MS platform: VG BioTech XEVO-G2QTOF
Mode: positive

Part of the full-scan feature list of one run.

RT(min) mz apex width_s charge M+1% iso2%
5.68 1019.498 1.2e2 13 - - -
5.70 273.220 5.9e2 7 - - -
5.70 551.285 5.3e2 8 - - -
5.70 647.388 3.6e2 9 - - -
5.70 691.358 3.4e2 11 - - -
5.70 431.214 2.9e2 13 - - -
5.70 256.214 1.5e2 7 - - -
5.70 1075.538 1.2e2 17 - - -
5.75 249.186 5.4e2 11 - - -
5.75 459.310 4.8e2 13 - - -
5.78 1000.458 5.6e2 5 - - -
5.78 612.282 4.9e2 13 - - -
5.78 1056.485 4.2e2 14 - - -
5.78 1019.460 4.1e2 11 - - -
5.78 955.515 3.6e2 9 - - -
5.78 973.505 2.5e2 13 - - -
5.78 603.262 2.4e2 15 - - -
5.78 255.175 1.2e2 13 - - -
5.80 265.159 6.9e2 17 - - -
5.80 1169.975 6.4e2 7 - - -
5.80 706.353 4.9e2 12 - - -
5.80 107.085 4.4e2 16 - - -
5.80 974.535 4.1e2 9 - - -
5.80 95.085 2.2e2 13 - - -
5.80 1074.486 2.0e2 11 - - -
5.80 303.225 1.8e2 11 - - -
5.80 547.267 1.3e2 13 - - -
5.83 151.075 5.3e2 10 - - -
5.83 973.544 4.0e2 14 - - -
5.83 532.326 3.7e2 11 - - -
5.83 1462.567 3.5e2 7 - - -
5.83 471.277 3.3e2 8 - - -
5.83 991.531 3.3e2 13 - - -
5.83 125.060 1.9e2 7 - - -
5.88 602.266 4.9e2 13 - - -
5.88 630.301 4.3e2 10 - - -
5.88 1154.434 2.4e2 10 - - -
5.88 363.130 1.5e2 10 - - -
5.90 733.393 4.8e2 11 - - -
5.90 623.195 3.5e2 13 1 42 -
5.90 514.317 2.3e2 10 - - -
5.90 149.933 1.4e2 12 - - -
5.90 503.261 1.2e2 6 - - -
5.92 284.173 2.9e2 10 - - -
5.92 171.104 1.6e2 15 - - -
5.92 765.348 1.6e2 12 - - -
5.94 733.368 3.2e2 8 - - -
5.96 301.217 6.3e2 6 - - -
5.96 395.221 2.8e2 5 - - -
5.97 177.054 5.7e2 11 - - -
5.97 423.249 4.5e2 4 - - -
5.97 485.321 1.9e2 6 - - -
5.97 109.028 1.3e2 4 - - -
5.97 217.195 4.0e2 16 - - -
5.97 530.308 3.0e2 4 - - -
5.97 457.295 2.9e2 10 - - -
5.97 569.247 2.6e2 4 - - -
5.97 452.247 2.0e2 5 - - -
5.97 365.141 2.0e2 11 - - -
5.97 502.276 1.5e2 7 - - -
6.01 425.304 5.2e2 7 - - -
6.01 708.375 4.2e2 4 - - -
6.01 535.295 3.5e2 21 - - -
6.01 443.322 3.3e2 19 - - -
6.01 231.049 2.8e2 9 - - -
6.01 161.131 1.9e2 14 - - -
6.01 151.113 1.5e2 7 - - -
6.01 539.249 1.2e2 7 - - -
6.02 442.307 6.5e2 9 - - -
6.02 709.379 5.2e2 3 - - -
6.02 1087.498 3.4e2 4 1 80 -
6.02 443.304 3.2e2 6 - - -
6.02 609.270 2.5e2 5 1 41 -
6.02 184.986 2.3e2 5 - - -
6.02 408.296 1.2e2 12 - - -
6.02 255.132 1.2e2 4 - - -
6.03 587.333 3.9e2 5 - - -
6.03 467.310 2.8e2 7 - - -
6.03 969.511 2.6e2 4 - - -
6.03 573.317 1.2e2 7 - - -
6.05 211.133 7.1e2 4 - - -
6.05 546.308 4.7e2 6 - - -
6.05 303.229 4.2e2 4 - - -
6.05 551.241 2.4e2 13 - - -
6.05 707.355 2.0e2 3 - - -
6.05 468.231 1.9e2 6 - - -
6.05 542.229 1.7e2 5 - - -
6.05 459.300 1.3e2 5 - - -
6.06 749.378 6.7e2 4 - - -
6.06 689.355 2.7e2 7 - - -
6.06 193.121 2.2e2 5 - - -
6.07 288.236 2.6e2 7 - - -
6.07 689.345 2.4e2 4 - - -
6.07 733.375 2.3e2 9 - - -
6.07 439.276 2.3e2 3 - - -
6.07 546.317 1.4e2 2 - - -
6.08 558.289 6.4e2 2 - - -
6.08 302.223 2.7e2 5 - - -
6.08 521.287 2.7e2 4 - - -
6.08 467.230 2.5e2 7 - - -
6.08 547.315 1.4e2 8 - - -
6.08 541.271 1.2e2 4 - - -
6.08 133.101 2.2e2 17 - - -
6.08 765.395 2.1e2 2 - - -
6.08 301.177 1.9e2 2 - - -
6.08 407.306 1.8e2 2 - - -
6.08 158.004 1.6e2 3 - - -
6.09 535.235 7.3e2 2 - - -
6.09 127.040 2.5e2 5 - - -
6.09 339.104 2.5e2 6 - - -
6.09 451.244 2.2e2 1 - - -
6.09 603.352 2.2e2 7 - - -
6.09 537.236 2.1e2 8 - - -
6.09 190.959 1.4e2 7 - - -
6.09 525.215 1.3e2 3 - - -
6.10 559.291 2.0e2 5 - - -
6.10 158.961 5.0e2 16 - - -
6.10 273.222 2.9e2 1 - - -
6.10 271.240 2.3e2 5 - - -
6.10 121.100 1.4e2 4 - - -
6.10 169.124 1.3e2 7 - - -
6.10 734.384 1.2e2 2 - - -
6.10 608.295 1.2e2 13 - - -
6.11 453.266 5.1e2 5 1 32 -
6.11 395.329 2.1e2 4 - - -
6.11 576.304 1.6e2 2 - - -
6.11 227.186 1.6e2 4 - - -
6.11 305.249 1.5e2 4 - - -
6.11 593.292 1.3e2 3 - - -
6.11 201.164 4.0e2 6 - - -
6.11 525.274 2.2e2 2 - - -
6.11 433.239 2.0e2 2 - - -
6.11 440.282 1.4e2 5 - - -
6.11 468.240 1.3e2 4 - - -
6.12 177.055 2.9e2 11 - - -
6.12 588.339 2.7e2 7 - - -
6.12 467.222 2.5e2 6 - - -
6.12 205.160 2.0e2 3 - - -
6.12 553.315 1.8e2 7 - - -
6.12 145.103 1.2e2 4 - - -
6.12 469.263 5.6e2 9 - - -
6.12 535.242 4.7e2 4 - - -
6.12 609.278 4.2e2 7 - - -
6.12 532.331 3.8e2 6 - - -
6.12 639.253 3.5e2 5 - - -
6.12 504.293 2.9e2 3 - - -
6.12 288.246 2.1e2 4 - - -
6.12 186.952 1.6e2 5 - - -
6.12 130.967 2.1e2 6 - - -
6.12 145.049 1.8e2 5 - - -
6.15 203.180 4.9e2 6 - - -
6.15 451.249 4.8e2 4 - - -
6.15 125.094 4.8e2 4 - - -
6.15 767.388 3.9e2 5 - - -
6.15 532.318 3.7e2 5 - - -
6.15 609.261 3.0e2 4 - - -
6.15 487.275 2.9e2 8 - - -
6.15 201.168 2.6e2 6 - - -
6.15 147.116 2.4e2 8 - - -
6.15 147.930 1.8e2 3 - - -
6.15 504.282 1.5e2 7 - - -
6.15 701.329 1.3e2 4 - - -
6.16 707.372 4.3e2 3 - - -
6.16 469.244 2.4e2 8 - - -
6.16 123.084 2.0e2 5 - - -
6.16 149.131 1.4e2 14 - - -
6.17 570.254 4.8e2 4 - - -
6.17 505.219 2.1e2 5 - - -
6.17 487.254 1.8e2 9 - - -
6.17 237.186 1.4e2 13 - - -
6.18 405.277 6.7e2 2 - - -
6.18 550.215 6.7e2 2 - - -
6.18 397.130 3.5e2 4 - - -
6.18 489.278 2.0e2 4 - - -
6.18 625.219 1.9e2 10 - - -
6.18 525.272 1.4e2 7 - - -
6.18 163.037 1.3e2 4 - - -
6.19 549.265 6.8e2 4 - - -
6.19 517.221 4.8e2 3 - - -
6.19 570.233 3.1e2 5 - - -
6.19 690.366 2.5e2 4 - - -
6.19 379.336 2.2e2 2 - - -
6.19 518.276 1.9e2 4 - - -
6.19 616.369 1.7e2 6 - - -
6.20 531.262 3.6e2 6 - - -
6.20 550.278 3.6e2 7 1 26 -
6.20 568.246 3.3e2 7 - - -
6.20 437.256 2.0e2 8 - - -
6.20 483.221 1.4e2 10 - - -
6.21 535.234 7.1e2 5 1 41 -
6.21 623.253 1.8e2 7 - - -
6.21 171.142 1.8e2 7 - - -
6.21 425.171 1.5e2 9 - - -
6.21 733.408 1.2e2 7 - - -
6.22 437.274 5.1e2 3 - - -
6.22 455.281 3.0e2 3 - - -
6.22 188.956 2.8e2 12 - - -
6.22 159.114 1.9e2 18 - - -
6.22 1037.475 1.8e2 6 - - -
6.22 277.212 1.4e2 7 - - -
